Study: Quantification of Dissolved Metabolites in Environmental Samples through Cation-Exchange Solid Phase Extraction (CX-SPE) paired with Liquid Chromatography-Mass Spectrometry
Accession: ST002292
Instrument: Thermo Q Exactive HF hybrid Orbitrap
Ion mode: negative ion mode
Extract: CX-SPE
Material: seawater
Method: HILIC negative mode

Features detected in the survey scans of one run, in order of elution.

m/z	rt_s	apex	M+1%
158.046	16	8.3e4	-
133.059	16	7.7e4	-
243.100	16	6.9e4	-
146.046	16	6.2e4	-
129.030	16	6.2e4	-
134.059	16	6.0e4	-
61.004	16	5.9e4	-
203.093	16	5.7e4	-
151.051	16	5.5e4	-
199.098	16	5.1e4	-
84.027	16	5.0e4	-
162.030	16	4.5e4	-
269.249	16	4.4e4	-
96.008	18	2.0e5	-
272.019	18	1.9e5	-
91.021	18	1.4e5	-
212.878	18	1.1e5	-
200.094	18	1.0e5	-
61.036	18	9.3e4	-
211.276	18	9.1e4	-
115.029	18	6.3e4	-
199.073	18	6.0e4	-
157.011	18	5.5e4	-
152.035	18	4.8e4	-
63.961	18	4.6e4	-
326.188	18	4.2e4	-
185.154	18	4.2e4	-
72.008	18	2.1e5	-
146.965	18	1.2e5	-
144.975	18	7.8e4	-
122.024	18	6.1e4	-
207.050	18	4.9e4	-
225.077	18	4.5e4	-
111.044	19	5.3e4	-
135.035	19	5.0e4	-
137.940	20	2.9e5	-
134.071	20	1.2e5	-
162.959	20	8.4e4	-
239.113	20	5.6e4	-
215.082	20	5.1e4	-
215.010	20	5.0e4	-
98.024	21	2.3e5	-
122.967	21	2.1e5	-
224.013	21	1.5e5	-
167.053	21	1.4e5	-
127.050	21	1.0e5	-
228.932	21	6.9e4	-
117.091	21	6.9e4	-
116.958	21	5.7e4	-
93.018	21	5.4e4	-
145.983	21	5.0e4	-
147.019	21	4.9e4	-
94.039	21	4.5e4	-
73.028	22	3.0e5	-
250.037	22	2.4e5	-
337.907	22	1.3e5	-
129.055	22	8.6e4	-
61.027	22	7.7e4	-
127.075	22	4.3e4	-
355.099	23	1.6e5	-
238.128	23	8.4e4	-
250.145	23	6.7e4	-
157.086	23	5.6e4	-
170.082	23	4.3e4	-
127.039	23	4.2e4	-
151.039	24	4.8e4	-
183.004	24	4.0e4	-
167.053	25	1.6e5	-
312.012	25	1.0e5	-
229.063	25	8.2e4	-
272.884	25	4.0e4	-
61.027	26	7.0e4	-
205.051	26	4.3e4	-
128.034	27	1.1e5	-
265.157	27	4.4e4	-
100.039	28	2.8e5	-
61.017	28	1.0e5	-
103.039	28	4.9e4	-
227.281	29	5.3e4	-
66.009	30	3.1e5	-
99.019	30	2.4e5	-
173.083	30	2.3e5	-
149.046	30	1.9e5	-
108.019	30	1.7e5	-
94.029	30	9.9e4	-
123.019	30	8.4e4	-
109.051	30	8.4e4	-
140.046	30	7.1e4	-
193.073	30	5.5e4	-
151.051	30	4.4e4	-
112.051	30	4.2e4	-
115.014	30	4.0e4	-
269.249	30	4.0e4	-
186.078	31	3.0e5	-
93.008	31	1.8e5	-
242.105	31	4.2e4	-
115.039	33	8.0e4	-
101.023	33	7.8e4	-
212.019	34	7.9e4	-
139.975	34	4.7e4	-
199.073	34	4.2e4	-
136.991	35	7.1e4	-
61.004	36	5.2e4	-
63.961	36	4.5e4	-
179.057	37	5.4e4	-
76.987	38	9.3e4	-
421.170	38	6.5e4	-
76.003	38	5.0e4	-
135.067	39	2.0e5	-
123.067	39	1.8e5	-
148.062	39	8.7e4	-
200.057	39	5.7e4	-
201.089	39	5.1e4	-
139.062	39	4.2e4	-
241.085	39	4.0e4	-
255.100	39	4.0e4	-
237.090	40	5.0e4	-
115.050	40	4.5e4	-
177.078	42	1.9e5	-
121.040	42	1.3e5	-
184.062	42	1.2e5	-
110.024	42	1.2e5	-
107.037	42	8.0e4	-
176.094	42	6.3e4	-
188.057	42	6.1e4	-
211.074	42	5.6e4	-
121.059	42	5.5e4	-
243.100	42	5.2e4	-
176.057	42	4.4e4	-
228.205	42	4.4e4	-
146.046	42	4.1e4	-
61.996	42	3.2e5	-
184.109	42	7.1e4	-
230.105	42	5.3e4	-
61.002	43	1.9e5	-
167.053	43	1.6e5	-
227.105	44	4.4e4	-
248.054	45	1.2e5	-
82.960	45	4.1e4	-
91.039	46	5.9e4	-
135.044	46	4.8e4	-
96.976	48	3.1e5	-
261.114	50	4.0e4	-
61.027	52	6.6e4	-
134.046	53	4.0e4	-
93.045	55	6.3e4	-
176.082	55	4.8e4	-
110.939	55	4.5e4	-
103.039	55	4.0e4	-
122.035	56	3.1e5	-
123.067	56	2.3e5	-
187.062	56	1.5e5	-
235.122	56	1.2e5	-
164.082	56	1.1e5	-
109.051	56	1.0e5	-
94.029	56	9.5e4	-
94.040	56	9.0e4	-
188.057	56	8.5e4	-
164.046	56	6.8e4	-
122.071	56	6.3e4	-
189.089	56	5.7e4	-
150.030	56	5.6e4	-
126.030	56	4.7e4	-
96.019	56	4.1e4	-
141.066	56	4.0e4	-
146.046	57	4.8e4	-
96.044	57	4.7e4	-
68.024	57	4.3e4	-
199.062	57	4.0e4	-
90.009	58	3.1e5	-
93.008	58	2.7e5	-
120.019	58	7.4e4	-
123.019	58	6.1e4	-
93.020	58	4.7e4	-
76.987	59	1.3e5	-
76.003	59	9.4e4	-
212.019	59	9.4e4	-
140.046	59	6.1e4	-
146.054	59	6.1e4	-
191.057	59	5.8e4	-
164.057	59	5.6e4	-
193.073	59	5.3e4	-
198.954	59	4.5e4	-
176.094	59	4.5e4	-
178.073	59	4.5e4	-
149.054	59	4.4e4	-
158.035	59	4.3e4	-
151.051	59	4.0e4	-
61.002	60	1.4e5	-
100.039	61	1.9e5	-
160.062	61	1.2e5	-
147.030	61	4.7e4	-
125.071	61	4.7e4	-
147.019	62	5.0e4	-
112.039	62	5.0e4	-
227.105	63	4.8e4	-
386.183	63	4.7e4	-
211.063	63	4.4e4	-
108.044	63	4.1e4	-
167.053	64	1.4e5	-
227.234	64	5.3e4	-
169.834	67	4.7e4	-
61.997	69	2.9e5	-
227.228	69	6.8e4	-
61.036	69	6.8e4	-
242.105	71	5.3e4	-
250.145	71	5.2e4	-
154.061	71	4.2e4	-
211.074	72	6.1e4	-
255.100	72	5.4e4	-
218.105	72	5.1e4	-
89.013	73	1.9e5	-
201.078	73	1.2e5	-
174.067	73	1.0e5	-
115.029	73	1.0e5	-
228.089	73	9.6e4	-
227.105	73	6.9e4	-
155.035	73	5.6e4	-
225.077	73	4.7e4	-
158.054	73	4.4e4	-
135.055	74	1.2e5	-
132.867	74	1.1e5	-
326.188	74	4.9e4	-
95.024	75	3.2e5	-
111.055	75	3.2e5	-
177.078	75	3.1e5	-
107.024	75	3.0e5	-
172.062	75	2.9e5	-
175.062	75	2.9e5	-
108.056	75	2.8e5	-
123.067	75	2.6e5	-
138.066	75	2.6e5	-
135.067	75	2.6e5	-
162.067	75	2.6e5	-
144.056	75	2.5e5	-
149.046	75	2.3e5	-
162.078	75	2.2e5	-
189.078	75	2.2e5	-
121.040	75	2.1e5	-
146.072	75	2.1e5	-
134.071	75	2.0e5	-
190.073	75	1.8e5	-
202.073	75	1.7e5	-
161.083	75	1.7e5	-
174.078	75	1.6e5	-
225.089	75	1.5e5	-
216.089	75	1.4e5	-
161.046	75	1.4e5	-
160.051	75	1.3e5	-
137.035	75	1.3e5	-
173.046	75	1.3e5	-
191.094	75	1.2e5	-
165.077	75	1.2e5	-
125.035	75	1.2e5	-
119.024	75	1.2e5	-
156.056	75	1.1e5	-
188.094	75	1.0e5	-
84.019	75	9.8e4	-
135.030	75	9.2e4	-
137.046	75	8.7e4	-
201.089	75	7.9e4	-
199.073	75	7.6e4	-
117.045	75	7.5e4	-
139.050	75	7.1e4	-
176.082	75	7.0e4	-
187.073	75	6.7e4	-
185.045	75	6.6e4	-
200.057	75	6.2e4	-
199.062	75	6.0e4	-
215.093	75	5.5e4	-
241.085	75	5.4e4	-
176.094	75	5.3e4	-
189.089	75	5.2e4	-
180.078	75	4.9e4	-
252.101	75	4.8e4	-
170.046	75	4.8e4	-
178.073	75	4.7e4	-
254.104	75	4.6e4	-
240.089	75	4.6e4	-
264.101	75	4.1e4	-
152.046	75	9.5e4	-
229.084	75	6.5e4	-
178.062	75	5.6e4	-
137.071	75	5.0e4	-
172.957	76	2.5e5	-
339.905	76	6.7e4	-
328.156	76	6.4e4	-
94.040	77	7.0e4	-
138.030	77	6.2e4	-
152.071	77	6.0e4	-
205.073	77	5.4e4	-
134.046	77	4.0e4	-
311.169	78	3.1e5	15
108.019	78	2.7e5	-
99.019	78	2.7e5	-
69.008	78	2.7e5	-
96.056	78	2.6e5	-
97.040	78	1.9e5	-
76.987	78	1.6e5	-
104.024	78	1.6e5	-
158.046	78	1.2e5	-
98.035	78	1.1e5	-
79.029	78	1.1e5	-
154.947	78	1.1e5	-
151.062	78	9.6e4	-
117.020	78	8.1e4	-
94.004	78	8.0e4	-
179.057	78	7.3e4	-
378.146	78	6.7e4	-
176.057	78	6.3e4	-
115.014	78	5.2e4	-
215.105	78	5.0e4	-
310.131	78	4.8e4	-
166.093	78	4.4e4	-
139.062	78	4.2e4	-
241.218	79	4.8e4	-
141.000	80	1.3e5	-
297.153	80	1.3e5	-
334.182	81	1.5e5	-
167.053	81	1.3e5	-
265.148	81	9.1e4	-
256.021	81	5.2e4	-
227.217	81	5.1e4	-
449.144	81	4.5e4	-
122.024	81	4.0e4	-
156.056	82	1.3e5	-
379.069	82	7.0e4	-
158.035	82	4.7e4	-
182.047	82	4.6e4	-
421.112	83	1.3e5	-
253.083	83	1.3e5	-
236.093	83	1.1e5	-
335.186	83	5.9e4	-
298.130	83	4.8e4	-
165.040	84	7.1e4	-
251.096	84	7.0e4	-
393.081	84	6.6e4	-
119.034	84	6.4e4	-
300.090	84	6.1e4	-
306.114	84	5.1e4	-
247.137	84	4.5e4	-
183.077	84	4.3e4	-
239.129	85	1.6e5	-
302.043	85	6.2e4	-
131.043	85	4.2e4	-
245.119	86	1.9e5	-
207.139	86	1.1e5	-
94.040	86	9.7e4	-
168.989	86	8.2e4	-
329.140	86	8.1e4	-
213.186	86	7.3e4	-
327.125	86	7.2e4	-
225.052	86	7.2e4	-
169.061	86	6.5e4	-
134.864	86	5.6e4	-
261.052	86	4.3e4	-
209.155	87	2.1e5	-
247.098	87	1.7e5	-
281.119	87	1.4e5	-
288.019	87	1.4e5	-
298.072	87	8.9e4	-
301.109	87	8.7e4	-
236.105	87	4.9e4	-
343.065	87	4.5e4	-
253.145	88	2.4e5	-
227.990	88	1.6e5	-
235.061	88	7.3e4	-
287.187	88	7.2e4	-
291.124	88	6.3e4	-
255.070	88	5.9e4	-
249.077	88	5.0e4	-
227.212	88	4.8e4	-
327.161	88	4.4e4	-
255.026	89	3.1e5	-
272.060	89	2.2e5	-
193.087	89	2.0e5	-
231.103	89	1.6e5	-
315.070	89	1.6e5	-
283.135	89	1.5e5	-
299.129	89	1.4e5	-
219.139	89	1.3e5	-
317.140	89	9.0e4	-
243.140	89	9.0e4	-
191.046	89	8.1e4	-
231.139	89	7.4e4	-
295.135	89	6.1e4	-
293.119	89	6.0e4	-
325.145	89	5.8e4	-
283.192	89	5.6e4	-
305.140	89	5.2e4	-
255.124	89	5.2e4	-
361.078	89	5.1e4	-
257.155	89	4.4e4	-
187.133	90	3.1e5	-
237.093	90	2.5e5	-
281.151	90	2.4e5	-
283.098	90	1.2e5	-
277.145	90	1.2e5	-
289.054	90	1.0e5	-
311.130	90	8.4e4	-
